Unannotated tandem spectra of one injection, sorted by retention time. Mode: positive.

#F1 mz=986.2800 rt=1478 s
(268.9599, 16)
(280.9693, 44)
(281.9443, 33)
(282.9794, 70)
(283.9664, 34)
(284.9866, 24)
(285.9394, 10)
(299.0468, 11)
(300.9893, 14)
(326.9099, 12)
(340.9357, 10)
(341.9898, 16)
(342.9162, 36)
(343.9949, 21)
(344.9165, 17)
(354.9910, 28)
(355.9982, 14)
(357.0773, 48)
(358.0510, 25)
(359.0530, 26)
(361.0041, 11)
(429.0628, 24)
(430.0509, 38)
(431.0026, 100)
(432.0095, 73)
(433.0306, 76)
(434.0818, 32)
(503.1260, 10)
(504.1917, 15)
(505.0424, 57)
(506.0541, 53)
(507.0211, 60)
(508.0630, 24)
(509.0768, 11)
(939.7058, 10)
(968.8125, 31)

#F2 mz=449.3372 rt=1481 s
(97.1313, 80)
(314.1379, 76)
(369.2085, 100)

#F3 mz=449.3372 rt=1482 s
(123.0561, 4)
(138.1155, 4)
(151.1472, 5)
(179.0314, 5)
(206.9860, 4)
(249.3108, 6)
(253.2727, 4)
(281.2353, 6)
(282.1483, 4)
(293.3165, 4)
(309.1999, 4)
(312.9069, 4)
(335.1699, 4)
(347.3354, 6)
(361.3277, 13)
(362.3673, 6)
(364.3047, 5)
(368.1725, 4)
(369.3680, 6)
(372.3023, 5)
(375.1616, 8)
(385.8714, 5)
(387.1790, 5)
(389.1228, 22)
(390.0808, 9)
(391.3020, 25)
(393.1779, 6)
(403.2955, 4)
(405.2783, 5)
(407.3200, 6)
(408.1172, 15)
(413.4086, 14)
(431.2873, 100)
(432.3659, 22)
(433.0599, 16)
(440.5308, 21)

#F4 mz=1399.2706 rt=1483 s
(547.3538, 3)
(551.0424, 4)
(967.2258, 3)
(1013.1479, 4)
(1026.3035, 5)
(1052.7275, 3)
(1087.1127, 12)
(1100.1287, 5)
(1101.0444, 19)
(1114.1810, 4)
(1115.4081, 9)
(1127.9790, 3)
(1174.1411, 3)
(1175.0996, 15)
(1188.1205, 17)
(1189.2217, 45)
(1203.0533, 9)
(1262.2209, 3)
(1263.1825, 14)
(1276.2798, 26)
(1277.1897, 100)
(1292.3677, 11)
(1293.2092, 18)
(1294.4443, 5)
(1311.9327, 5)
(1312.6989, 3)
(1313.3395, 3)
(1315.7920, 4)
(1350.5715, 4)
(1351.2186, 13)
(1364.0016, 6)
(1364.9631, 14)
(1365.6801, 4)
(1367.2963, 8)
(1383.1206, 5)
(1384.3820, 3)

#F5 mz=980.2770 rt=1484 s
(93.1275, 3)
(145.9312, 4)
(147.0657, 20)
(149.0450, 87)
(160.9435, 3)
(167.0555, 10)
(181.0709, 3)
(207.0322, 17)
(209.0115, 7)
(221.0844, 94)
(225.0431, 63)
(239.0953, 28)
(252.2029, 3)
(266.9985, 17)
(281.0513, 100)
(285.0100, 34)
(299.0621, 89)
(326.9669, 11)
(341.0178, 99)
(344.9768, 19)
(355.0704, 92)
(359.0287, 84)
(390.4421, 3)
(400.9849, 21)
(415.0372, 52)
(418.9942, 9)
(429.0890, 23)
(430.3911, 4)
(460.9379, 5)
(475.0028, 10)
(544.4702, 3)
(570.7268, 3)
(631.6836, 3)
(811.4907, 3)
(879.6991, 4)

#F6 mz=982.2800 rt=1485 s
(221.0286, 5)
(249.0343, 6)
(251.1739, 4)
(265.0489, 5)
(265.9947, 6)
(267.0469, 9)
(281.0931, 60)
(281.9977, 28)
(282.9758, 29)
(284.9777, 4)
(295.2054, 4)
(298.9831, 7)
(325.0740, 5)
(326.0806, 4)
(326.9265, 7)
(341.0273, 36)
(342.0087, 8)
(343.0062, 13)
(355.0722, 51)
(356.1177, 12)
(357.0797, 27)
(359.1365, 4)
(360.1509, 5)
(414.9859, 8)
(416.0485, 4)
(416.9763, 5)
(429.0093, 100)
(430.1002, 49)
(431.0784, 54)
(502.9883, 28)
(504.0477, 23)
(505.0300, 52)
(726.3252, 6)
(963.9271, 12)
(965.0834, 14)
(972.6537, 4)

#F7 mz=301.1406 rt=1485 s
(97.0100, 3)
(136.9878, 4)
(145.0119, 6)
(170.9923, 5)
(211.0291, 24)
(219.2729, 3)
(223.2085, 4)
(229.2070, 4)
(234.9315, 14)
(238.9989, 7)
(240.2608, 100)
(241.2676, 15)
(245.1778, 60)
(260.1884, 5)
(271.1588, 6)
(282.3030, 4)
(283.2278, 13)
(284.2867, 13)

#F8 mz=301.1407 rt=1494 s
(82.0792, 4)
(132.9582, 3)
(142.0093, 4)
(142.9810, 3)
(155.0702, 3)
(171.0325, 5)
(189.1823, 10)
(197.1773, 11)
(203.0903, 41)
(205.2545, 9)
(240.2992, 100)
(241.1162, 17)
(245.1807, 38)
(249.0726, 3)
(255.2395, 18)
(259.1697, 10)
(269.2387, 5)

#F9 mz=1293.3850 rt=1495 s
(280.9432, 16)
(324.9029, 29)
(325.9932, 26)
(326.9236, 21)
(340.9601, 32)
(342.1354, 19)
(343.0181, 17)
(354.9920, 100)
(356.0832, 20)
(356.9970, 25)
(370.9785, 37)
(372.0677, 33)
(373.0394, 17)
(429.0575, 46)
(429.9415, 30)
(431.1885, 25)
(445.0392, 66)
(446.0212, 18)
(447.2158, 54)
(503.1411, 51)
(504.0477, 22)
(889.7768, 21)
(953.8080, 31)
(1041.5769, 44)
(1042.6509, 40)
(1060.7782, 18)
(1082.7162, 21)
(1148.8389, 21)
(1206.1309, 33)
(1208.8743, 54)
(1209.7223, 33)
(1236.8479, 34)
(1238.0448, 26)
(1264.2321, 25)
(1275.9778, 36)
(1276.6123, 29)

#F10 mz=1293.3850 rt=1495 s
(266.9908, 13)
(281.0659, 52)
(341.0745, 38)
(342.0766, 13)
(355.1121, 100)
(356.1961, 21)
(371.1466, 56)
(372.0605, 23)
(428.9828, 92)
(430.1190, 43)
(445.1355, 65)
(446.1244, 20)
(504.0831, 15)
(899.6877, 13)
(940.4769, 14)
(953.4813, 16)
(980.9191, 14)
(1039.7201, 23)
(1041.7562, 46)
(1070.9810, 19)
(1081.8867, 27)
(1097.7621, 30)
(1112.1038, 14)
(1131.3739, 37)
(1205.1178, 33)
(1206.2660, 16)
(1208.1395, 42)
(1208.8512, 29)
(1229.8040, 15)
(1233.9691, 16)
(1235.6466, 15)
(1249.8649, 13)
(1275.2487, 66)
(1276.2140, 21)
(1277.2534, 37)
(1278.8707, 23)

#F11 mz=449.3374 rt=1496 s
(92.1063, 100)
(109.1003, 81)
(246.2070, 87)
(248.0659, 81)
(274.7733, 91)
(299.2296, 93)
(413.6985, 97)
(429.2835, 97)
(432.1510, 94)

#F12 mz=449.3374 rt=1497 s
(115.0655, 5)
(121.1044, 6)
(141.8162, 4)
(221.1823, 5)
(223.1598, 8)
(235.2678, 5)
(249.2919, 4)
(263.0547, 11)
(291.0959, 6)
(301.2778, 5)
(319.2875, 4)
(328.3192, 5)
(337.2502, 8)
(347.3206, 5)
(355.4307, 4)
(361.3187, 9)
(363.1587, 6)
(364.1878, 6)
(365.2949, 4)
(368.1897, 4)
(369.3624, 5)
(371.4168, 7)
(385.6851, 5)
(386.9788, 4)
(389.3299, 19)
(391.2876, 18)
(393.2864, 6)
(403.4557, 4)
(405.3387, 4)
(407.2968, 5)
(408.2025, 9)
(413.0747, 9)
(421.1945, 6)
(431.3396, 100)
(432.3420, 18)
(433.1210, 4)

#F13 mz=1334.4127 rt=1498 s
(401.1818, 16)
(538.7146, 21)
(657.5233, 11)
(738.0704, 14)
(798.4623, 11)
(875.5031, 12)
(881.0820, 33)
(892.9569, 19)
(1015.3602, 16)
(1033.9860, 27)
(1036.2090, 12)
(1049.1323, 21)
(1057.0232, 20)
(1109.1498, 19)
(1163.0995, 11)
(1173.1455, 14)
(1174.2227, 22)
(1241.4214, 13)
(1244.8572, 14)
(1246.1012, 14)
(1246.9105, 16)
(1247.7678, 35)
(1250.0387, 57)
(1273.2195, 50)
(1275.0262, 39)
(1275.7363, 12)
(1281.8859, 11)
(1289.2465, 26)
(1292.2601, 16)
(1299.5914, 29)
(1301.1244, 13)
(1302.9337, 15)
(1309.4604, 14)
(1317.0133, 100)
(1318.0740, 62)
(1327.4888, 20)

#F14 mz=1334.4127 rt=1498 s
(659.2815, 22)
(667.4208, 23)
(812.7859, 35)
(923.5447, 22)
(1019.7109, 28)
(1030.7430, 42)
(1053.9728, 24)
(1055.7145, 31)
(1061.2756, 28)
(1113.6985, 44)
(1177.1014, 40)
(1188.0520, 23)
(1193.7651, 24)
(1198.0862, 43)
(1198.9839, 28)
(1201.8467, 64)
(1203.8889, 27)
(1205.2599, 39)
(1207.2697, 23)
(1209.1466, 33)
(1231.0701, 44)
(1246.2178, 55)
(1248.9128, 71)
(1249.6729, 49)
(1255.0840, 54)
(1273.8940, 96)
(1274.7426, 22)
(1275.6062, 81)
(1276.4507, 49)
(1281.2441, 55)
(1298.4429, 29)
(1299.3524, 40)
(1315.7037, 95)
(1316.3500, 100)
(1317.0902, 28)
(1318.6924, 22)

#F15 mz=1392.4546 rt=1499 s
(679.4484, 13)
(703.0175, 8)
(925.8945, 15)
(962.9677, 9)
(1036.2430, 9)
(1058.1416, 9)
(1085.6267, 19)
(1086.8766, 10)
(1114.3400, 9)
(1137.3286, 11)
(1143.7571, 19)
(1149.0365, 8)
(1172.4379, 24)
(1182.3754, 17)
(1219.0815, 13)
(1242.5887, 20)
(1245.5592, 16)
(1256.7930, 9)
(1261.4506, 20)
(1262.8739, 12)
(1279.0585, 9)
(1294.9783, 16)
(1307.9384, 63)
(1308.6908, 35)
(1309.7577, 15)
(1319.6688, 19)
(1330.2128, 12)
(1332.4421, 21)
(1333.4586, 43)
(1334.6534, 30)
(1335.8903, 10)
(1357.0107, 20)
(1363.0984, 11)
(1375.0782, 96)
(1376.0999, 100)
(1377.1284, 12)

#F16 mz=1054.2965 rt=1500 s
(147.0658, 20)
(149.0451, 83)
(150.0445, 9)
(167.0557, 11)
(207.0324, 15)
(209.0121, 6)
(221.0848, 100)
(222.0855, 23)
(225.0434, 58)
(226.0435, 11)
(239.0952, 32)
(240.0951, 7)
(266.9991, 20)
(281.0515, 90)
(282.0519, 34)
(285.0101, 44)
(286.0106, 12)
(299.0623, 64)
(300.0631, 21)
(326.9659, 10)
(341.0182, 64)
(342.0186, 29)
(344.9780, 13)
(345.9759, 5)
(355.0706, 97)
(356.0712, 50)
(359.0289, 53)
(360.0301, 23)
(400.9847, 21)
(401.9882, 10)
(415.0369, 31)
(416.0377, 17)
(418.9929, 5)
(429.0895, 12)
(430.0862, 8)
(475.0046, 5)

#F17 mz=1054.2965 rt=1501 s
(147.0659, 17)
(149.0451, 60)
(167.0556, 8)
(207.0329, 14)
(209.0116, 4)
(221.0848, 82)
(225.0434, 52)
(239.0954, 28)
(265.0195, 4)
(266.9996, 19)
(268.9787, 2)
(281.0516, 82)
(283.0291, 3)
(285.0102, 37)
(295.1036, 4)
(299.0623, 62)
(324.9870, 5)
(326.9669, 11)
(341.0182, 59)
(344.9771, 16)
(355.0706, 100)
(359.0291, 50)
(400.9854, 20)
(415.0375, 36)
(418.9955, 6)
(429.0891, 12)
(460.9532, 4)
(475.0045, 6)
(489.0570, 2)

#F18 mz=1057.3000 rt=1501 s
(147.0662, 24)
(149.0452, 93)
(150.0443, 14)
(207.0326, 19)
(221.0849, 100)
(222.0854, 33)
(223.0806, 20)
(225.0434, 61)
(226.0444, 15)
(227.0391, 16)
(239.0956, 34)
(266.9991, 21)
(281.0515, 89)
(282.0519, 41)
(283.0494, 29)
(285.0104, 42)
(286.0107, 19)
(287.0075, 15)
(299.0624, 63)
(300.0624, 32)
(301.0609, 20)
(341.0178, 54)
(342.0190, 35)
(343.0168, 25)
(344.9771, 18)
(355.0705, 81)
(356.0708, 56)
(357.0683, 43)
(358.0675, 18)
(359.0293, 37)
(360.0307, 23)
(361.0279, 16)
(400.9828, 17)
(415.0366, 27)
(416.0370, 30)
(417.0360, 18)

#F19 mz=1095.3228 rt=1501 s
(413.0458, 19)
(475.3254, 43)
(531.4571, 13)
(561.0875, 20)
(650.1697, 23)
(657.2278, 19)
(756.3167, 43)
(856.9824, 19)
(912.8186, 6)
(937.7533, 14)
(966.0516, 25)
(975.6004, 8)
(1017.9525, 30)
(1019.2914, 18)
(1023.8570, 10)
(1035.9087, 28)
(1036.7000, 15)
(1039.0062, 6)
(1050.0593, 11)
(1050.7047, 37)
(1059.8633, 46)
(1060.5031, 7)
(1075.6096, 40)
(1077.5555, 98)
(1078.6727, 100)

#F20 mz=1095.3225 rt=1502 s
(333.2461, 6)
(614.4650, 17)
(783.8006, 11)
(787.7798, 45)
(920.3689, 23)
(937.9378, 30)
(948.8807, 7)
(981.6312, 20)
(991.7758, 21)
(1009.5735, 22)
(1010.8156, 5)
(1017.8124, 38)
(1034.5603, 25)
(1036.0688, 29)
(1048.7914, 9)
(1049.8856, 24)
(1062.6930, 13)
(1075.9838, 15)
(1076.8333, 100)
(1077.8457, 78)

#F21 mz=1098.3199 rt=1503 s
(324.3031, 8)
(546.6002, 39)
(554.4220, 16)
(591.7173, 56)
(666.1771, 19)
(734.5773, 100)
(773.5687, 36)
(846.5697, 30)
(928.1769, 26)
(966.7364, 40)
(994.1683, 11)
(1008.8616, 10)
(1010.6519, 14)
(1012.6871, 16)
(1024.8743, 12)
(1036.0293, 45)
(1038.1642, 22)
(1039.2197, 44)
(1061.8700, 24)
(1063.1702, 14)
(1075.9731, 19)
(1080.0272, 92)
(1081.0228, 33)

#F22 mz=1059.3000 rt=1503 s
(147.0656, 22)
(149.0450, 91)
(150.0443, 20)
(151.0419, 32)
(207.0325, 23)
(221.0847, 100)
(222.0859, 44)
(223.0818, 36)
(225.0435, 59)
(226.0437, 21)
(227.0399, 31)
(239.0956, 33)
(281.0520, 71)
(282.0516, 52)
(283.0494, 53)
(284.0497, 22)
(285.0105, 37)
(286.0117, 17)
(287.0079, 27)
(299.0618, 49)
(300.0613, 34)
(301.0590, 53)
(302.0592, 21)
(341.0187, 38)
(342.0177, 41)
(343.0155, 41)
(344.0168, 18)
(355.0709, 58)
(356.0715, 57)
(357.0682, 67)
(358.0686, 40)
(359.0314, 24)
(360.0303, 26)
(361.0270, 40)
(417.0365, 24)
(418.0344, 18)

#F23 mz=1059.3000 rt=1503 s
(266.9589, 11)
(267.9903, 8)
(268.9164, 17)
(269.9153, 7)
(270.8835, 6)
(280.9633, 33)
(281.9962, 26)
(282.9604, 36)
(284.0485, 17)
(284.9709, 11)
(298.9437, 7)
(301.0591, 6)
(326.8982, 7)
(341.0565, 10)
(342.0190, 12)
(342.9449, 17)
(344.0095, 9)
(354.9952, 58)
(356.0152, 53)
(356.9888, 100)
(358.0193, 53)
(359.0702, 25)
(360.0222, 7)
(417.0305, 8)
(429.0323, 20)
(430.0214, 27)
(431.0190, 39)
(432.0416, 29)
(433.0190, 9)
(434.0410, 7)
(503.0347, 13)
(504.0980, 19)
(505.0547, 32)
(506.0153, 29)
(507.0655, 14)
(1042.1979, 12)

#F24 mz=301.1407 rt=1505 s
(113.0233, 3)
(165.1548, 34)
(170.9582, 6)
(177.0090, 7)
(185.1360, 4)
(195.0197, 10)
(211.1586, 3)
(213.1941, 4)
(215.0694, 11)
(215.8784, 3)
(219.2263, 9)
(227.1754, 17)
(232.1962, 10)
(240.1994, 100)
(241.0108, 24)
(242.0580, 17)
(243.0003, 4)
(245.0951, 19)
(255.0529, 20)
(258.7843, 24)
(259.9821, 12)
(267.9402, 7)
(269.1289, 8)
(282.1193, 10)
(283.1959, 27)

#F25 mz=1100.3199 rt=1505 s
(429.2234, 17)
(433.3777, 7)
(647.4449, 18)
(648.4866, 9)
(703.4574, 3)
(779.9586, 7)
(803.9597, 11)
(814.2153, 12)
(851.7823, 25)
(855.9131, 8)
(870.7300, 7)
(928.5284, 4)
(956.6533, 33)
(999.2506, 11)
(1013.0097, 56)
(1015.8982, 16)
(1022.2277, 13)
(1023.7367, 14)
(1026.0052, 12)
(1036.8773, 8)
(1039.9448, 45)
(1041.1959, 7)
(1042.7592, 23)
(1065.0907, 17)
(1066.2102, 19)
(1066.9218, 7)
(1074.8402, 15)
(1078.0321, 33)
(1082.4800, 100)

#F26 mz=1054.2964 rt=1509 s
(147.0653, 24)
(149.0452, 88)
(150.0452, 8)
(167.0557, 11)
(194.2129, 7)
(207.0327, 14)
(221.0849, 96)
(222.0853, 24)
(225.0434, 60)
(226.0440, 19)
(239.0960, 29)
(266.9994, 19)
(281.0515, 81)
(282.0529, 36)
(285.0105, 39)
(286.0108, 10)
(299.0621, 75)
(300.0626, 19)
(326.9651, 11)
(327.9799, 7)
(341.0187, 65)
(342.0177, 28)
(344.9781, 16)
(345.9791, 7)
(355.0706, 100)
(356.0714, 53)
(359.0289, 47)
(360.0298, 25)
(400.9876, 15)
(401.9907, 8)
(415.0359, 24)
(416.0390, 20)
(559.2452, 7)
(727.2064, 6)
(755.3702, 8)
(893.2300, 6)

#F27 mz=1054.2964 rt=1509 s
(147.0656, 17)
(149.0450, 64)
(150.1745, 3)
(155.9953, 3)
(167.0559, 5)
(207.0328, 13)
(209.0137, 5)
(221.0846, 88)
(225.0431, 53)
(239.0949, 26)
(266.9987, 17)
(281.0514, 90)
(283.0295, 3)
(285.0099, 40)
(295.1042, 5)
(299.0622, 66)
(324.9843, 4)
(326.9665, 15)
(336.9032, 3)
(341.0180, 58)
(342.9957, 3)
(344.9769, 19)
(355.0705, 100)
(359.0290, 44)
(400.9846, 19)
(415.0375, 33)
(419.0018, 3)
(429.0919, 12)
(439.3104, 3)
(444.8499, 2)
(460.9573, 3)
(556.0613, 2)
(577.5103, 3)
(721.9796, 2)
(867.6613, 3)
(875.3309, 3)

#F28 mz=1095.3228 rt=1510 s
(329.1102, 11)
(543.3422, 48)
(546.4483, 9)
(684.0014, 10)
(700.6001, 43)
(706.7248, 65)
(711.7098, 16)
(735.6277, 64)
(739.9064, 16)
(776.9368, 27)
(790.7106, 59)
(818.9120, 37)
(826.6385, 63)
(841.7305, 29)
(868.9078, 19)
(912.1970, 79)
(923.6739, 16)
(957.1988, 84)
(958.3067, 45)
(961.3365, 26)
(978.1185, 23)
(989.9146, 23)
(996.1581, 39)
(1007.0527, 27)
(1009.0148, 16)
(1023.9891, 19)
(1037.5126, 100)
(1038.1493, 92)
(1039.8003, 46)
(1042.1477, 13)
(1052.9778, 72)
(1055.4106, 54)
(1074.8197, 100)
(1077.8831, 22)
(1079.0887, 94)
(1079.9132, 41)

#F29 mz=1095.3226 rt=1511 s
(252.9422, 8)
(481.0474, 8)
(543.6125, 7)
(563.4788, 6)
(685.2785, 11)
(698.8018, 6)
(734.5823, 9)
(761.7555, 13)
(789.6578, 5)
(813.6440, 8)
(841.6971, 15)
(861.6257, 6)
(866.0604, 18)
(869.3729, 20)
(883.5606, 8)
(893.8668, 9)
(981.8418, 8)
(982.5543, 11)
(1008.8375, 26)
(1011.7474, 12)
(1013.8007, 7)
(1022.6417, 24)
(1023.9268, 9)
(1033.7560, 31)
(1034.3921, 7)
(1036.2166, 31)
(1049.7328, 17)
(1051.8512, 15)
(1053.3912, 11)
(1061.8063, 26)
(1062.6840, 6)
(1074.7711, 13)
(1075.8779, 25)
(1076.7792, 7)
(1077.7109, 100)
(1078.6699, 34)

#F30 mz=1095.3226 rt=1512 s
(628.2211, 13)
(696.3928, 22)
(711.7249, 14)
(731.6546, 10)
(747.4242, 9)
(761.4426, 9)
(770.4542, 11)
(803.7833, 8)
(855.7565, 15)
(895.9654, 15)
(917.5207, 10)
(919.3521, 8)
(958.8311, 18)
(965.9464, 10)
(967.2443, 10)
(981.4756, 13)
(995.2969, 13)
(1010.5410, 39)
(1023.8318, 24)
(1032.4091, 8)
(1034.4324, 10)
(1035.5975, 54)
(1036.2693, 11)
(1037.1705, 22)
(1047.1163, 8)
(1048.7754, 8)
(1053.7544, 20)
(1056.5903, 13)
(1059.1530, 14)
(1059.7675, 11)
(1066.6913, 11)
(1074.7699, 76)
(1075.7267, 41)
(1076.9222, 100)
(1077.9269, 82)
(1078.8856, 19)

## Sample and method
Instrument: LTQ Velos ETD
Sample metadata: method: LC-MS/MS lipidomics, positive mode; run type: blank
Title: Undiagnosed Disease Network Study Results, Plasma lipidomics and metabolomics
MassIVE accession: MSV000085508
